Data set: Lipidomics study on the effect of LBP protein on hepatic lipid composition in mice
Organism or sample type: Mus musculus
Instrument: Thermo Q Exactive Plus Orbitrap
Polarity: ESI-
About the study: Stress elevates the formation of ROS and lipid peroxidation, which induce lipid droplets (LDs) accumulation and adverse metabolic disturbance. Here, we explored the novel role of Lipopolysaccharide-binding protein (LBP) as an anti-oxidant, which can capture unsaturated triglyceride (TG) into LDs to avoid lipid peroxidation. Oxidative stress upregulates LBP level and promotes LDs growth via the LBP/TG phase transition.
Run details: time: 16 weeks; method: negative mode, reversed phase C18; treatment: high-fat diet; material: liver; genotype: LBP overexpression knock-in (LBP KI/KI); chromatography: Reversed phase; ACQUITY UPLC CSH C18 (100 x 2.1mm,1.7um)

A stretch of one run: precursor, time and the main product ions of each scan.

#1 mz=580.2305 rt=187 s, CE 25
78.957	16
182.021	17
226.794	27
269.982	17
281.946	14
285.976	61
534.227	37
536.242	100
552.241	50
580.230	92

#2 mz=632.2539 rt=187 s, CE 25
117.015	9
168.044	9
196.036	14
283.261	19
325.993	32
366.842	8
413.220	26
480.306	34
564.259	100

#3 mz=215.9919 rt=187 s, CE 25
144.007	2
215.991	100

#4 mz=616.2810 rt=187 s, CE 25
112.984	4
196.036	8
283.262	53
283.866	1
310.016	2
358.358	1
480.306	100
502.280	2
548.285	20

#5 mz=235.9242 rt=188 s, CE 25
87.923	12
103.918	42
123.945	11
124.006	23
144.073	5
144.905	7
146.937	9
168.026	100
190.926	8
217.930	7

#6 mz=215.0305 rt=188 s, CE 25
214.958	1
215.008	100
215.047	1
215.056	1
215.127	1

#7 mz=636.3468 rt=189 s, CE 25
78.671	25
87.654	23
101.991	18
112.984	100
168.041	18
301.520	22
301.555	44

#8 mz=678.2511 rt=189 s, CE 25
174.954	5
196.035	5
297.999	9
304.934	6
325.993	29
365.986	5
413.222	19
564.259	100
611.600	4
632.246	11

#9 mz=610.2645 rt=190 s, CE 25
196.035	10
223.961	6
279.987	11
297.963	6
297.998	44
403.189	10
447.181	7
518.259	9
564.258	100
590.398	5

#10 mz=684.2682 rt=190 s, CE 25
93.862	4
112.984	13
196.036	9
227.205	14
283.263	42
371.941	10
480.306	100
480.381	7
548.288	23
551.711	4

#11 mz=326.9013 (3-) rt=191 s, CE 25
81.740	8
102.667	8
102.947	12
146.937	100
174.954	26
190.926	92
230.916	9
450.012	8
470.687	8
566.003	8

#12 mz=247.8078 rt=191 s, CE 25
85.103	3
127.887	3
202.002	3
247.808	100

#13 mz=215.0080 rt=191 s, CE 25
214.958	1
215.008	100
215.126	1

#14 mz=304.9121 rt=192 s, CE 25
110.944	1
144.893	1
146.938	1
146.959	18
158.977	4
174.954	100
248.920	1
304.913	5

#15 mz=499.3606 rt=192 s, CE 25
125.095	98
175.941	13
184.106	11
187.096	45
243.122	46
255.232	100
261.132	69
294.886	26
431.186	11
499.365	56

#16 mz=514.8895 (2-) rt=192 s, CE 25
78.670	15
82.727	15
174.954	99
205.849	15
227.950	16
242.941	100
301.533	21
310.864	35
310.927	17
378.854	19

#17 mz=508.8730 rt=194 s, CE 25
78.957	1
174.955	3
224.068	9
242.078	2
283.262	100
304.912	7

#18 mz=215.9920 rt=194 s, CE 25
144.007	2
215.991	100

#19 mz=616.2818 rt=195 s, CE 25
109.146	16
137.012	13
254.266	14
283.262	65
480.307	100

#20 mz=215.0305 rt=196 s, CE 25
214.958	1
215.008	100
215.047	1
215.057	1
215.126	1

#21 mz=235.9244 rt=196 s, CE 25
87.923	4
103.919	35
124.006	13
146.936	8
149.602	4
168.026	100
190.926	7
205.577	4
217.929	4
229.822	5

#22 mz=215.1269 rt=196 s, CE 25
214.958	1
215.008	100
215.047	1
215.056	1
215.126	1

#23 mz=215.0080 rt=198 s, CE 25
214.960	1
214.969	1
215.008	100
215.057	1
215.127	1

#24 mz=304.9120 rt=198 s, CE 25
130.982	1
146.938	1
146.959	19
158.976	3
174.954	100
208.969	1
248.921	2
276.917	1
304.911	3

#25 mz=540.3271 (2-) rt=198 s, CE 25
115.818	6
148.766	6
229.321	8
234.929	6
237.230	6
255.231	59
292.353	6
465.157	7
480.307	100
779.966	6

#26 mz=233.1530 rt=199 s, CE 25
97.064	20
116.919	4
136.930	7
159.064	34
164.924	39
165.039	19
176.939	4
186.944	5
188.942	10
233.153	100

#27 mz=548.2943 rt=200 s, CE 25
225.003	6
227.930	13
227.953	8
283.262	100
418.270	7
480.306	91

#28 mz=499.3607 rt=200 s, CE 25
125.095	100
132.991	9
187.095	39
243.122	36
255.230	85
261.132	47
269.211	12
294.886	29
396.414	10
499.360	37

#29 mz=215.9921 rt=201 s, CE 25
144.007	3
215.991	100

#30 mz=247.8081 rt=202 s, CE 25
81.422	2
125.199	3
247.808	100

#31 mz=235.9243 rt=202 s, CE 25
87.924	8
103.919	29
123.945	5
124.005	18
146.936	9
168.026	100
170.784	4
190.927	6
217.928	6
229.510	5

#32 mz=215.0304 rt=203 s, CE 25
214.959	1
215.008	100
215.047	1
215.057	1
215.126	1

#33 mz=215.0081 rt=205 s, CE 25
214.958	1
215.008	100
215.056	1
215.126	1

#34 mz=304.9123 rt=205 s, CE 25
89.972	1
146.959	19
158.976	3
174.954	100
248.921	2
276.920	1
282.707	1
304.912	4

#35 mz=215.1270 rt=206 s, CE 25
214.958	1
215.008	100
215.126	1

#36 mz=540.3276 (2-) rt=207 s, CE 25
76.224	17
105.870	17
110.928	19
197.206	20
255.231	61
301.537	21
368.880	18
480.307	100
512.273	18
621.525	17

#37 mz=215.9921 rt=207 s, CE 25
144.007	2
215.992	100

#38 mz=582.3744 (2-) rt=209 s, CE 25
86.807	12
93.334	13
110.431	12
110.929	15
158.745	13
297.277	58
349.125	11
411.035	12
522.354	100

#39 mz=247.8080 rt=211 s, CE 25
179.900	2
202.001	6
247.808	100

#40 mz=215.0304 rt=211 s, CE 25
214.958	1
215.008	100
215.046	1
215.056	1
215.126	1

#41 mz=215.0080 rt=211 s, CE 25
215.008	100
215.047	1
215.057	1
215.126	1

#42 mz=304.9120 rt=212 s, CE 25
110.934	1
146.959	19
158.977	3
174.954	100
248.922	1
276.917	1
304.912	4

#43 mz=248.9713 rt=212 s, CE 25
110.938	1
112.984	43
136.908	2
152.915	1
180.910	24
198.921	2
203.013	1
220.904	1
229.825	1
248.971	100

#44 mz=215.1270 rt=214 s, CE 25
214.969	1
215.008	100
215.047	1
215.057	1
215.126	1

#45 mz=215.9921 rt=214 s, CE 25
144.007	2
215.991	100

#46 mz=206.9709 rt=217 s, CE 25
118.991	15
121.028	2
160.948	1
161.044	10
162.981	100
206.971	51

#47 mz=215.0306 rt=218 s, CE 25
214.958	1
215.008	100
215.047	1
215.056	1
215.126	1

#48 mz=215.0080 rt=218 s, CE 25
214.959	1
215.008	100
215.047	1
215.057	1
215.126	1

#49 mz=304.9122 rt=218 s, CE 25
130.982	1
146.959	18
158.977	2
174.954	100
227.878	2
248.921	2
276.918	2
304.912	4

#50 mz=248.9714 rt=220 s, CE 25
112.984	44
136.908	2
138.052	1
152.915	1
154.972	1
180.910	25
198.921	2
203.012	1
227.050	3
248.971	100

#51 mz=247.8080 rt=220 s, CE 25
106.106	2
227.213	6
247.808	100

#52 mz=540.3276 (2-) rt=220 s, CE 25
87.421	10
149.338	11
197.215	12
227.252	14
227.274	17
255.232	63
272.426	11
301.558	13
480.306	100
653.954	11

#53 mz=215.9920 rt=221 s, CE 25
144.007	3
215.991	100

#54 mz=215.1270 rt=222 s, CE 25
214.959	1
215.008	100
215.047	1
215.057	1
215.126	1

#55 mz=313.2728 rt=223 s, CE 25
75.007	38
174.954	9
176.956	5
182.894	5
232.034	6
255.231	100
269.210	10
295.223	8
299.221	6
313.273	36

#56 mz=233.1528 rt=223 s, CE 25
97.064	17
126.904	5
136.930	11
159.064	42
164.924	42
165.039	21
186.945	9
188.941	7
229.943	5
233.153	100

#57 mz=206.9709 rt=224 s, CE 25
118.991	16
121.027	2
139.000	2
158.949	1
161.044	10
162.981	100
163.074	1
164.894	1
206.971	45

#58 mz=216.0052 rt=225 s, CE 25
144.007	100

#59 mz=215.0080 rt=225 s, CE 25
214.959	1
215.008	100
215.056	1
215.126	1

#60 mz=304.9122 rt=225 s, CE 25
128.874	1
146.959	16
158.977	4
174.954	100
248.922	2
304.911	4

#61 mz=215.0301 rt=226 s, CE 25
215.008	100
215.047	1
215.057	1
215.126	1

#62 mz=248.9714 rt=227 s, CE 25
112.984	52
136.908	2
154.971	1
180.910	30
186.873	1
198.922	1
248.971	100

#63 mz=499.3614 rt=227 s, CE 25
125.095	100
168.050	13
174.955	16
187.096	56
227.756	22
243.121	37
255.232	98
261.133	59
294.887	44
499.360	45

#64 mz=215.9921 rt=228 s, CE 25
144.007	2
215.992	100

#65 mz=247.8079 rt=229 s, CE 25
202.002	3
227.255	7
227.279	3
247.808	100

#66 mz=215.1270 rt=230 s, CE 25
214.958	1
215.008	100
215.046	1
215.056	1
215.126	1

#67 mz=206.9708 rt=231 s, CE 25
118.991	17
121.028	3
161.044	8
162.981	100
163.074	1
163.111	1
206.971	48

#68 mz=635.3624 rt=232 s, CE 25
103.981	11
110.931	13
112.984	13
126.903	100
144.894	12
180.825	12
197.208	14
209.123	12
294.885	20

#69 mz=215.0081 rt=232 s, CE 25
214.959	1
215.008	100
215.047	1
215.057	1
215.126	1

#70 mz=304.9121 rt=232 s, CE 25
146.959	16
158.977	3
174.954	100
208.968	1
304.913	3

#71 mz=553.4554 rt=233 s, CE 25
75.967	85
231.193	100
338.695	96
550.282	95

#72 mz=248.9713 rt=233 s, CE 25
108.927	1
112.984	59
136.908	2
152.917	1
154.971	1
180.910	35
180.971	2
198.922	1
220.904	1
248.971	100

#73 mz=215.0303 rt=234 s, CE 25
214.958	1
215.008	100
215.047	1
215.056	1
215.126	1

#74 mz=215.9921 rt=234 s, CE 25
144.007	2
215.991	100

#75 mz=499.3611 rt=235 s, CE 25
125.095	76
174.954	15
187.095	47
243.121	42
250.894	11
255.232	100
261.133	41
294.884	43
304.912	11
499.358	46

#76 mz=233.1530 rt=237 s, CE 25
97.064	18
136.930	13
159.064	43
164.924	45
165.038	19
186.946	6
188.942	8
227.250	5
227.273	7
233.153	100

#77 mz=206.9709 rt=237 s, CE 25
112.984	1
118.991	15
121.028	3
133.049	1
139.000	1
161.044	9
162.981	100
169.816	1
206.971	44

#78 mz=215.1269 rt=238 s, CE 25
214.958	1
215.008	100
215.047	1
215.056	1
215.126	1

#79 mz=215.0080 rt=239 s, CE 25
214.958	1
215.008	100
215.126	1

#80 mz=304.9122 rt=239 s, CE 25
146.959	17
158.977	2
174.954	100
208.968	1
248.921	2
276.918	1
304.912	4

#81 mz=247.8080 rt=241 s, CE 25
107.912	2
239.223	2
247.808	100

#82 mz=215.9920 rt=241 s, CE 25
144.007	2
215.992	100

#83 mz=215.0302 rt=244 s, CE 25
214.958	1
215.008	100
215.047	1
215.056	1
215.126	1

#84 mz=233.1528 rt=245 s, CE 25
97.064	18
100.924	4
136.931	9
159.065	39
164.924	40
165.039	18
176.940	5
186.945	6
188.941	7
233.153	100

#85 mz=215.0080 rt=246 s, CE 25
214.958	1
215.008	100
215.047	1
215.056	1
215.126	1

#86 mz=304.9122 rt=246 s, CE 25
126.903	1
130.982	1
146.938	1
146.959	16
158.977	4
174.954	100
208.969	1
248.921	2
276.916	2
304.911	5

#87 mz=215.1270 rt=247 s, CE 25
214.958	1
215.008	100
215.047	1
215.056	1
215.126	1

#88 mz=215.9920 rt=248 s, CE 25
144.007	2
215.992	100

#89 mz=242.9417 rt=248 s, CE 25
110.023	1
146.959	28
174.954	100
200.055	1
225.147	1

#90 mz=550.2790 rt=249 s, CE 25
186.776	5
226.900	15
465.301	100
466.299	6
550.278	72

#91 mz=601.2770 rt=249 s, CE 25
78.006	7
174.954	6
205.108	6
417.409	6
428.497	8
455.023	6
465.302	100
533.289	24

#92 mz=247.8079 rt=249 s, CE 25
105.075	5
180.066	6
202.002	6
212.949	4
247.808	100

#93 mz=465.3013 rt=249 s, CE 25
96.958	6
465.301	100

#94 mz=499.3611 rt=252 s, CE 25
125.095	99
174.955	15
187.096	39
227.742	25
243.122	39
255.231	100
261.133	47
294.887	53
362.880	15
499.363	55

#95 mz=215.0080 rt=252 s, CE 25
215.008	100
215.047	1
215.057	1
215.126	1

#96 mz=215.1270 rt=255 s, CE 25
214.969	1
215.008	100
215.047	1
215.057	1
215.126	1

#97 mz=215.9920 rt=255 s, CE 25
144.007	2
215.991	100

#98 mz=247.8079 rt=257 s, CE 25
102.055	2
140.104	2
228.982	3
247.808	100

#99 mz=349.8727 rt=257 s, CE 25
101.045	5
126.903	6
147.023	7
232.043	7
265.146	8
349.872	100

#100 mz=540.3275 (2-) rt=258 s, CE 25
99.216	33
110.933	38
180.446	34
230.898	44
255.234	55
275.698	33
454.843	47
480.307	100
646.020	39
828.578	33
